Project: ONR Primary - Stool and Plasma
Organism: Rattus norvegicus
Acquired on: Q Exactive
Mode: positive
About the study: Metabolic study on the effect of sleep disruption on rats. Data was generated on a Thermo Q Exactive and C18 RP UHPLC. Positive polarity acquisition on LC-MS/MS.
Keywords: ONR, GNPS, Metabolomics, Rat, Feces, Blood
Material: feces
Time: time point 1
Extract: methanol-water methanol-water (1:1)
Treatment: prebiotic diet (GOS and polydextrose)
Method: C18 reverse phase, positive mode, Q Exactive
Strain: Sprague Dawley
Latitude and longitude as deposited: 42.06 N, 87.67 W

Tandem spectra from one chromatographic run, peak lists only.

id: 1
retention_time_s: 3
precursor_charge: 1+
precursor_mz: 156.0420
156.0420:999
113.9639:530
72.9378:393
131.9743:347
74.0970:165
130.0629:120
90.9481:120
115.9642:66
108.9586:46
55.9351:43
114.9646:38
132.9759:36
133.9749:29
132.9586:25
73.9384:22
128.9505:22
146.9611:21
74.9381:21
69.0053:14
//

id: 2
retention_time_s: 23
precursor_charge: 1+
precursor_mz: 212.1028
212.1049:999
166.0974:551
70.0658:440
125.0709:204
194.0952:200
84.0812:173
116.0708:110
195.1124:109
82.0657:103
194.0796:100
195.0760:95
112.0396:94
101.0600:89
131.0188:84
184.1093:81
55.0551:57
126.0549:57
87.0445:57
110.0604:54
168.0648:47
152.0702:43
167.1178:42
89.0423:41
110.0716:40
98.0604:38
176.0706:33
108.0447:32
83.0496:32
//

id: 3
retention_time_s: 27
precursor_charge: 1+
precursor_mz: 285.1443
98.0605:999
84.0814:933
221.1284:754
285.1477:670
70.0658:614
116.0708:298
235.1075:267
110.0718:237
130.0864:210
86.0970:209
72.0816:199
176.0708:198
267.1364:156
101.0603:155
239.1382:143
84.0449:124
218.0814:124
177.1390:120
138.0545:111
225.1228:109
99.0448:108
128.0710:106
71.0499:101
140.0703:96
112.0762:92
142.0861:91
55.0550:88
240.1337:79
//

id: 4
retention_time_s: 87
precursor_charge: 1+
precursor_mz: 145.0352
122.0194:999
84.9603:125
97.0079:74
118.0652:69
121.9662:38
102.9705:29
145.0350:29
117.0699:28
116.0496:21
//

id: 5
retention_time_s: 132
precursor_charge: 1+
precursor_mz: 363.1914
363.1896:999
70.0657:206
84.0814:199
116.0710:100
86.0969:88
263.1395:83
72.0813:69
130.1703:67
257.9109:65
263.0751:56
//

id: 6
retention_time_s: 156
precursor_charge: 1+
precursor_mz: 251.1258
251.1248:999
223.0277:142
241.0377:138
211.0346:119
84.0815:93
209.0392:63
234.1457:61
70.0659:59
//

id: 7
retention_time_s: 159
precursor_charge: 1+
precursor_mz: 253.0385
253.0382:999
84.0813:210
238.0152:156
227.0586:151
110.0711:125
236.0361:91
211.0355:80
235.0294:75
120.0808:75
70.0657:73
214.9638:70
57.0341:66
//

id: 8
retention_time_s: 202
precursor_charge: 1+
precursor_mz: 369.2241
369.2242:999
84.0813:158
233.2738:80
230.2537:75
78.9842:52
//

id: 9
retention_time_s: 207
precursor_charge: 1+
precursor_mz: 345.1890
345.1881:999
273.1665:529
327.0977:185
84.0813:103
309.0852:92
242.1214:83
233.1862:54
97.8951:45
//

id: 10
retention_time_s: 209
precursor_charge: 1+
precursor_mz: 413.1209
413.1199:999
325.1078:133
84.0814:123
218.0549:89
86.0968:84
116.0707:79
395.2425:78
72.0812:64
148.8161:56
95.0863:54
66.9258:47
//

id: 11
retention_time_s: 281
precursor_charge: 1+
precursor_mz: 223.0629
223.0630:999
95.0859:122
199.9965:118
91.0584:115
215.1193:110
176.9803:106
208.1231:99
56.9655:93
212.7658:81
183.0532:78
196.2230:71
61.0418:61
53.9266:56
50.9756:54
//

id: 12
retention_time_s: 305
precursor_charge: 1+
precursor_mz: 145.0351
122.0194:999
84.9602:204
121.9663:116
97.0080:75
145.0355:48
102.9706:37
120.9810:26
//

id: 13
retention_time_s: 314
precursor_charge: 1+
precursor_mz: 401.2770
401.2779:999
383.3323:122
81.0703:97
95.0858:78
266.8589:55
109.1011:45
295.9803:43
66.9321:39
65.8892:38
//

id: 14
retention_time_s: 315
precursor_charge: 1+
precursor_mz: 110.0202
87.0045:999
96.0097:194
67.0549:68
97.0099:54
72.9378:50
68.9434:49
67.9356:47
105.0035:42
88.0050:40
77.9994:39
81.0705:35
100.0248:31
86.0072:26
90.9481:25
88.0237:24
68.9355:21
//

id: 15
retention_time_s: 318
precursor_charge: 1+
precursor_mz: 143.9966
122.0194:999
84.9602:969
79.0184:296
88.0237:284
102.9706:263
121.9662:219
120.9809:125
56.9656:94
134.0123:89
120.0238:83
97.0080:80
97.0287:44
116.0022:41
143.9970:34
62.9297:31
78.9974:26
60.9583:22
70.0134:20
//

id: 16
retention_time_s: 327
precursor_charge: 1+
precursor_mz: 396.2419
373.2260:999
355.2152:577
337.2034:306
319.1935:160
374.2269:97
396.2432:78
356.2193:71
61.0820:62
62.9846:54
//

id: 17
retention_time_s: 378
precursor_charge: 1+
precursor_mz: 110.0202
87.0045:999
96.0097:209
67.0549:140
97.0099:75
72.9376:54
67.9356:46
88.0047:44
77.9993:41
68.9434:39
81.0702:36
105.0036:34
69.0706:32
90.9481:31
100.0246:25
55.0549:21
86.0069:20
//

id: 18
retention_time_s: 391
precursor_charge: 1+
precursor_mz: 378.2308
337.2047:999
355.2151:911
319.1939:347
338.2081:81
378.2316:66
356.2180:62
243.0900:37
261.0988:32
278.9455:21
320.1979:21
//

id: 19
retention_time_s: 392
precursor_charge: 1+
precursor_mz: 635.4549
337.2047:999
355.2153:873
319.1942:264
243.0904:126
338.2098:118
378.2313:86
356.2181:81
261.1003:69
373.2284:41
482.6767:27
475.4972:26
82.0474:25
75.9103:24
70.0738:20
//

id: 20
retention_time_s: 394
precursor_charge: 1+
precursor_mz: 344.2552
344.2561:999
231.0966:51
58.8918:17
86.9446:17
//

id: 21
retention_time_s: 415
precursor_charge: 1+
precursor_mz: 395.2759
395.2768:999
335.2540:283
181.9664:73
361.8557:72
164.0820:65
98.1272:61
208.2213:58
53.9426:49
//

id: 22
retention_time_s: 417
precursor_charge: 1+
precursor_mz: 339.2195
339.2204:999
321.2094:361
56.9656:43
322.2131:21
307.8735:15
71.9929:13
//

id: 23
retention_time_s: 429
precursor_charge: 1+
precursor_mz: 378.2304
355.2152:999
337.2041:386
373.2287:264
356.2170:64
344.2977:59
135.0271:49
65.0719:46
//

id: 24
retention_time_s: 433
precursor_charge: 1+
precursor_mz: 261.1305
261.1312:999
243.2096:93
95.0859:69
135.1168:67
196.7819:65
84.9600:62
111.8460:58
86.9094:53
//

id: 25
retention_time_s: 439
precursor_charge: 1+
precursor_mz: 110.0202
87.0046:999
96.0097:195
67.0549:183
97.0099:132
88.0047:120
81.0705:50
72.9377:44
77.9992:44
67.9356:29
68.9434:29
86.0070:29
90.9482:28
55.0550:25
//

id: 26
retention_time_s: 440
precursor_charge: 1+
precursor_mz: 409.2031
335.1664:999
333.1508:234
336.1683:146
331.1347:87
351.1632:58
376.1921:55
409.2026:48
91.9025:38
334.1586:38
171.0108:36
91.1031:35
87.0594:33
51.0150:28
//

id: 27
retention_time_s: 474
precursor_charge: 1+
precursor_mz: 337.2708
337.2708:999
189.0050:303
239.0559:90
203.0217:89
293.7890:76
184.0645:72
64.9813:64
//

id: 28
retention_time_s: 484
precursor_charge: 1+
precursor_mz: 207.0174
115.9643:999
133.9747:635
184.0012:201
165.1130:99
165.9910:75
156.9906:74
116.9719:48
80.9484:42
124.0869:39
138.9796:30
131.9747:28
166.0973:26
148.0864:26
113.9633:23
//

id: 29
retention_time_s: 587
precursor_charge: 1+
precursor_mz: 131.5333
88.0047:999
97.0100:862
115.9642:299
89.0025:226
98.0077:193
121.9666:151
62.9298:113
106.0151:103
107.0128:99
111.0204:92
117.9594:70
116.9723:47
//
